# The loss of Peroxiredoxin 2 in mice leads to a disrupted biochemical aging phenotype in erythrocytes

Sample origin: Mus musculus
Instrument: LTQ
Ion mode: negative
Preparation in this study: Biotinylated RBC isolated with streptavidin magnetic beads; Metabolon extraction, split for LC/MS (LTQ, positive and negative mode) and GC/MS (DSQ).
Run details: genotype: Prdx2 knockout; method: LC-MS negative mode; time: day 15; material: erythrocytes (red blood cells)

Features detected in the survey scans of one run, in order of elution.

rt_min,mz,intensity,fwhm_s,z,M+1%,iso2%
0.88,329.5,1.1e3,5,-,-,-
0.89,544.9,1.1e3,4,-,-,-
0.89,558.1,1.9e3,2,-,-,-
0.89,326.0,1.7e3,2,-,-,-
0.90,310.2,1.5e3,2,-,-,-
0.91,643.1,2.0e3,3,-,-,-
0.91,252.4,1.2e3,5,-,-,-
0.91,279.2,9.7e2,10,-,-,-
0.93,543.9,1.5e3,7,-,-,-
0.93,208.1,1.1e3,12,-,-,-
0.93,251.9,9.8e2,7,-,-,-
0.95,263.9,6.4e3,2,1,27,-
0.95,248.0,1.4e3,5,-,-,-
0.95,210.3,1.1e3,5,-,-,-
0.95,315.8,9.3e2,3,-,-,-
0.96,366.6,9.9e2,2,-,-,-
0.98,224.1,2.3e3,3,-,-,-
0.98,251.1,1.1e3,4,-,-,-
0.99,487.0,1.5e3,2,-,-,-
1.00,316.7,2.6e3,9,-,-,-
1.00,273.1,1.1e3,4,-,-,-
1.01,328.2,1.0e3,4,-,-,-
1.02,127.1,1.0e4,5,-,-,-
1.02,466.3,1.1e3,3,-,-,-
1.02,126.2,2.0e3,32,-,-,-
1.02,301.0,1.0e3,10,-,-,-
1.04,244.3,2.7e3,6,-,-,-
1.05,200.2,2.9e3,5,-,-,-
1.05,320.4,2.5e3,4,1,27,-
1.05,366.6,1.1e3,2,-,-,-
1.05,274.5,1.0e3,4,-,-,-
1.05,238.2,9.2e2,5,-,-,-
1.05,160.3,2.5e3,14,-,-,-
1.06,282.4,1.1e3,3,-,-,-
1.07,202.2,1.3e3,14,-,-,-
1.08,434.1,1.2e3,5,-,-,-
1.08,224.1,3.8e3,3,-,-,-
1.08,267.1,1.2e3,9,-,-,-
1.09,234.6,2.8e3,2,-,-,-
1.09,222.1,2.5e3,7,-,-,-
